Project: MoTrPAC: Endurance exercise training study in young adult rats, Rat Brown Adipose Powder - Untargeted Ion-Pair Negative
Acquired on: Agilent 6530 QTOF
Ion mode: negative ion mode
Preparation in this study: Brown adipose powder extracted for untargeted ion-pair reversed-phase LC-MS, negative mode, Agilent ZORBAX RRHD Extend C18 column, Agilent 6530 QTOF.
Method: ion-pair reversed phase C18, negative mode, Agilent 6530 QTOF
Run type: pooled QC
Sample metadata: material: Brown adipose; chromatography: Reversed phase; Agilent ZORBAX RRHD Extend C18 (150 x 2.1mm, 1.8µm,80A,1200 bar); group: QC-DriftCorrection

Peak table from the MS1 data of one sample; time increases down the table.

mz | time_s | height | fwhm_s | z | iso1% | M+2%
433.135 | 285 | 2.3e3 | 4 | - | - | -
280.013 | 285 | 2.3e3 | 11 | - | - | -
379.976 | 285 | 2.2e3 | 10 | - | - | -
609.097 | 285 | 2.1e3 | 7 | - | - | -
552.971 | 285 | 2.1e3 | 13 | - | - | -
482.992 | 285 | 2.1e3 | 8 | - | - | -
424.033 | 286 | 3.4e3 | 8 | - | - | -
454.998 | 286 | 2.4e3 | 9 | - | - | -
495.014 | 286 | 2.1e3 | 9 | - | - | -
492.951 | 288 | 2.6e3 | 11 | - | - | -
373.992 | 289 | 2.2e3 | 53 | - | - | -
199.851 | 294 | 2.6e3 | 23 | - | - | -
429.949 | 295 | 4.9e3 | 46 | - | - | -
410.939 | 295 | 3.3e3 | 38 | 1 | 32 | -
474.968 | 296 | 3.8e3 | 61 | - | - | -
531.921 | 296 | 2.5e3 | 29 | - | - | -
416.979 | 296 | 2.4e3 | 15 | - | - | -
434.952 | 297 | 2.3e3 | 40 | - | - | -
492.945 | 298 | 2.4e3 | 43 | - | - | -
574.945 | 298 | 2.3e3 | 15 | - | - | -
141.017 | 299 | 8.6e3 | 44 | - | - | -
367.916 | 299 | 3.5e3 | 51 | - | - | -
365.919 | 300 | 8.1e3 | 54 | - | - | -
606.038 | 300 | 5.3e3 | 10 | - | - | -
447.922 | 300 | 4.8e3 | 41 | - | - | -
449.917 | 300 | 2.3e3 | 42 | - | - | -
525.900 | 300 | 2.1e3 | 36 | - | - | -
211.959 | 301 | 2.5e3 | 11 | - | - | -
368.924 | 301 | 2.3e3 | 42 | - | - | -
412.934 | 301 | 2.3e3 | 22 | - | - | -
533.107 | 301 | 2.0e3 | 10 | - | - | -
975.207 | 302 | 6.9e3 | 8 | 1 | 37 | 14
645.090 | 302 | 5.2e3 | 10 | 1 | 33 | -
383.114 | 302 | 4.2e3 | 9 | - | - | -
603.041 | 302 | 3.1e3 | 12 | 1 | 32 | -
236.972 | 303 | 4.8e3 | 44 | - | - | -
392.965 | 303 | 4.0e3 | 42 | - | - | -
997.189 | 303 | 3.3e3 | 8 | 1 | 42 | -
627.019 | 303 | 3.1e3 | 12 | - | - | -
660.053 | 303 | 3.0e3 | 11 | - | - | -
585.071 | 304 | 2.7e3 | 10 | - | - | -
657.947 | 304 | 2.4e3 | 14 | - | - | -
394.961 | 304 | 2.4e3 | 29 | - | - | -
607.039 | 304 | 2.4e3 | 9 | - | - | -
494.936 | 304 | 2.1e3 | 42 | - | - | -
623.885 | 305 | 2.2e3 | 44 | - | - | -
118.925 | 306 | 3.8e3 | 57 | - | - | -
462.929 | 309 | 2.3e3 | 9 | - | - | -
517.141 | 311 | 2.1e3 | 15 | - | - | -
525.004 | 312 | 2.3e3 | 7 | - | - | -
447.060 | 314 | 3.7e3 | 15 | 1 | 33 | -
463.023 | 314 | 2.6e3 | 7 | - | - | -
340.995 | 315 | 2.4e3 | 40 | - | - | -
516.956 | 315 | 2.3e3 | 44 | - | - | -
267.935 | 316 | 5.1e3 | 70 | - | - | -
497.983 | 316 | 2.1e3 | 33 | - | - | -
966.000 | 318 | 9.3e3 | 4 | - | - | -
955.971 | 318 | 9.0e3 | 3 | - | - | -
1155.977 | 318 | 5.6e3 | 4 | - | - | -
982.999 | 318 | 5.5e3 | 4 | - | - | -
1062.017 | 318 | 5.4e3 | 3 | - | - | -
251.974 | 319 | 4.0e3 | 43 | - | - | -
455.995 | 319 | 2.6e3 | 69 | - | - | -
464.919 | 319 | 2.3e3 | 17 | - | - | -
574.948 | 319 | 2.1e3 | 13 | - | - | -
467.035 | 321 | 8.1e3 | 9 | - | - | -
891.113 | 321 | 6.1e3 | 7 | - | - | -
557.985 | 321 | 3.7e3 | 9 | 1 | 55 | -
560.993 | 321 | 2.7e3 | 12 | - | - | -
913.096 | 321 | 2.7e3 | 8 | - | - | -
484.906 | 321 | 2.1e3 | 50 | - | - | -
679.193 | 322 | 8.9e3 | 6 | 1 | 27 | -
544.979 | 322 | 7.2e3 | 9 | 1 | 33 | 17
543.021 | 322 | 4.3e3 | 10 | 1 | 29 | -
491.964 | 322 | 2.4e3 | 42 | - | - | -
566.961 | 322 | 2.3e3 | 10 | - | - | -
593.952 | 322 | 2.3e3 | 11 | - | - | -
415.979 | 322 | 2.1e3 | 48 | - | - | -
549.037 | 322 | 2.1e3 | 8 | - | - | -
249.978 | 323 | 7.2e3 | 56 | - | - | -
347.946 | 323 | 4.9e3 | 55 | - | - | -
779.119 | 324 | 4.3e3 | 5 | - | - | -
504.935 | 324 | 3.0e3 | 47 | - | - | -
491.049 | 324 | 2.8e3 | 5 | - | - | -
289.883 | 324 | 2.2e3 | 16 | - | - | -
625.024 | 324 | 2.1e3 | 9 | - | - | -
531.980 | 324 | 2.0e3 | 46 | - | - | -
415.062 | 325 | 4.5e3 | 5 | - | - | -
432.984 | 325 | 4.5e3 | 7 | - | - | -
189.957 | 325 | 3.9e3 | 32 | - | - | -
445.991 | 325 | 2.2e3 | 5 | - | - | -
388.978 | 325 | 2.1e3 | 4 | - | - | -
681.207 | 326 | 2.2e3 | 7 | - | - | -
472.978 | 326 | 2.1e3 | 5 | - | - | -
462.924 | 326 | 2.3e3 | 51 | - | - | -
293.018 | 327 | 4.1e3 | 6 | - | - | -
375.021 | 327 | 3.6e3 | 8 | - | - | -
332.975 | 327 | 2.8e3 | 6 | - | - | -
445.910 | 327 | 2.3e3 | 10 | - | - | -
329.966 | 327 | 2.1e3 | 8 | - | - | -
399.029 | 327 | 2.0e3 | 4 | - | - | -
135.030 | 328 | 7.2e3 | 8 | - | - | -
241.012 | 328 | 3.8e3 | 5 | - | - | -
293.047 | 328 | 3.0e3 | 4 | - | - | -
247.964 | 328 | 2.8e3 | 6 | - | - | -
217.029 | 328 | 2.6e3 | 4 | - | - | -
195.051 | 328 | 2.1e3 | 9 | - | - | -
250.972 | 329 | 3.6e3 | 5 | - | - | -
423.927 | 329 | 2.1e3 | 6 | 1 | 43 | -
841.246 | 332 | 5.7e3 | 10 | 1 | 35 | 29
422.931 | 332 | 3.8e3 | 46 | - | - | -
483.967 | 332 | 2.1e3 | 13 | - | - | -
453.010 | 333 | 3.9e3 | 7 | - | - | -
668.990 | 333 | 3.1e3 | 5 | - | - | -
437.044 | 333 | 3.0e3 | 6 | - | - | -
651.068 | 333 | 2.8e3 | 4 | - | - | -
412.954 | 333 | 2.4e3 | 9 | - | - | -
543.960 | 333 | 2.3e3 | 7 | 1 | 51 | -
561.929 | 333 | 2.0e3 | 7 | - | - | -
599.995 | 334 | 9.0e3 | 6 | - | - | -
388.979 | 334 | 8.5e3 | 6 | 1 | 15 | 47
445.992 | 334 | 8.0e3 | 6 | - | - | -
371.007 | 334 | 7.3e3 | 6 | - | - | -
431.029 | 334 | 5.4e3 | 6 | - | - | -
467.973 | 334 | 4.9e3 | 6 | - | - | -
621.977 | 334 | 4.4e3 | 4 | - | - | -
645.051 | 334 | 4.1e3 | 5 | - | - | -
385.971 | 334 | 3.8e3 | 6 | - | - | -
102.976 | 334 | 3.7e3 | 9 | - | - | -
403.981 | 334 | 3.7e3 | 5 | - | - | -
603.004 | 334 | 3.6e3 | 4 | - | - | -
865.092 | 334 | 3.3e3 | 4 | - | - | -
386.978 | 334 | 3.3e3 | 6 | - | - | -
481.960 | 334 | 3.2e3 | 6 | - | - | -
549.976 | 334 | 2.5e3 | 4 | - | - | -
410.958 | 334 | 2.4e3 | 5 | - | - | -
470.981 | 334 | 2.4e3 | 6 | - | - | -
546.161 | 334 | 2.2e3 | 5 | - | - | -
859.078 | 334 | 2.1e3 | 4 | - | - | -
473.000 | 335 | 4.9e3 | 4 | 1 | 24 | -
544.147 | 335 | 4.5e3 | 7 | - | - | -
414.036 | 335 | 2.6e3 | 4 | - | - | -
362.291 | 335 | 2.4e3 | 6 | - | - | -
442.072 | 335 | 2.3e3 | 4 | - | - | -
443.895 | 335 | 2.0e3 | 18 | - | - | -
560.178 | 336 | 5.3e3 | 9 | 1 | 27 | -
558.162 | 336 | 4.1e3 | 6 | 1 | 38 | -
576.173 | 336 | 3.3e3 | 7 | - | - | -
318.999 | 336 | 2.4e3 | 5 | - | - | -
433.177 | 337 | 3.9e3 | 5 | - | - | -
447.924 | 337 | 2.6e3 | 11 | - | - | -
391.165 | 337 | 2.5e3 | 4 | - | - | -
232.976 | 338 | 4.1e3 | 19 | - | - | -
485.034 | 338 | 3.0e3 | 4 | - | - | -
201.957 | 339 | 2.6e3 | 6 | - | - | -
263.994 | 339 | 2.4e3 | 38 | - | - | -
258.864 | 339 | 2.0e3 | 5 | - | - | -
135.030 | 340 | 6.1e3 | 9 | - | - | -
648.199 | 340 | 3.7e3 | 6 | - | - | -
445.978 | 340 | 3.7e3 | 11 | 1 | 33 | -
345.962 | 340 | 2.7e3 | 9 | - | - | -
103.921 | 340 | 2.6e3 | 19 | - | - | -
479.915 | 340 | 2.2e3 | 7 | - | - | -
317.969 | 341 | 3.2e3 | 8 | - | - | -
518.889 | 341 | 2.7e3 | 7 | - | - | -
202.929 | 341 | 2.4e3 | 9 | - | - | -
324.093 | 341 | 2.3e3 | 6 | - | - | -
288.951 | 341 | 2.3e3 | 10 | - | - | -
517.964 | 341 | 2.2e3 | 12 | - | - | -
595.938 | 342 | 8.9e3 | 6 | 1 | 38 | -
369.008 | 342 | 5.7e3 | 7 | - | - | -
399.939 | 342 | 5.4e3 | 7 | - | - | -
481.943 | 342 | 4.9e3 | 5 | - | - | -
499.952 | 342 | 4.8e3 | 5 | - | - | -
402.945 | 342 | 4.6e3 | 6 | - | - | -
308.988 | 342 | 4.2e3 | 7 | - | - | -
444.992 | 342 | 3.5e3 | 6 | - | - | -
384.974 | 342 | 3.4e3 | 7 | - | - | -
342.924 | 342 | 3.4e3 | 6 | - | - | -
57.035 | 342 | 3.0e3 | 7 | - | - | -
100.934 | 342 | 2.9e3 | 18 | - | - | -
677.938 | 342 | 2.9e3 | 9 | 1 | 48 | -
251.016 | 342 | 2.7e3 | 5 | - | - | -
330.998 | 342 | 2.7e3 | 11 | - | - | -
424.927 | 342 | 2.6e3 | 9 | 1 | 38 | 56
575.937 | 342 | 2.6e3 | 10 | 1 | 48 | -
273.942 | 342 | 2.5e3 | 9 | - | - | -
521.961 | 342 | 2.4e3 | 12 | - | - | -
181.011 | 342 | 2.2e3 | 10 | - | - | -
466.975 | 342 | 2.2e3 | 7 | - | - | -
286.950 | 342 | 2.1e3 | 8 | - | - | -
1165.349 | 342 | 2.1e3 | 4 | - | - | -
99.009 | 343 | 9.5e3 | 7 | - | - | -
112.988 | 343 | 8.8e3 | 6 | - | - | -
363.974 | 343 | 6.3e3 | 10 | 1 | 26 | -
111.009 | 343 | 4.8e3 | 7 | - | - | -
175.024 | 343 | 4.8e3 | 7 | - | - | -
365.036 | 343 | 3.5e3 | 6 | - | - | -
593.948 | 343 | 3.1e3 | 8 | - | - | -
189.004 | 343 | 2.8e3 | 5 | - | - | -
